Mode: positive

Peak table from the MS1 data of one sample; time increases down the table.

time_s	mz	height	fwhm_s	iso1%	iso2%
938	567.562	2.7e1	7	-	-
938	498.502	2.5e1	6	-	-
938	638.658	2.0e1	5	-	-
938	600.566	1.5e1	4	-	-
938	631.591	1.5e1	4	-	-
938	157.087	1.2e1	3	-	-
938	696.661	1.1e1	7	-	-
938	100.962	1.1e1	5	-	-
938	740.698	5.1e0	4	-	-
938	594.580	3.4e1	3	-	-
938	648.639	2.5e1	5	-	-
938	658.622	2.2e1	7	-	-
938	575.523	1.6e1	4	-	-
938	598.626	1.6e1	11	-	-
938	105.954	8.1e0	5	-	-
939	170.102	1.4e1	5	-	-
939	183.963	1.3e1	4	-	-
939	606.597	4.1e1	7	-	-
939	634.619	2.7e1	4	-	-
939	201.973	6.9e0	4	-	-
940	284.914	4.2e1	20	-	-
940	554.555	4.2e1	5	-	-
940	620.610	3.6e1	9	-	-
940	539.547	1.9e1	5	-	-
940	113.513	1.1e1	6	-	-
940	111.768	9.3e0	3	-	-
940	545.461	8.1e0	3	-	-
940	111.798	5.1e0	4	-	-
940	646.628	3.1e1	5	-	-
940	591.561	2.6e1	13	-	-
940	560.508	2.6e1	8	-	-
940	553.544	2.5e1	4	-	-
940	612.620	2.3e1	8	-	-
940	103.956	2.1e1	11	-	-
940	546.497	1.9e1	14	-	-
940	137.968	1.4e1	2	-	-
940	601.527	1.4e1	3	-	-
940	158.957	1.0e1	4	-	-
941	526.532	2.9e1	5	-	-
941	385.341	2.7e1	3	-	-
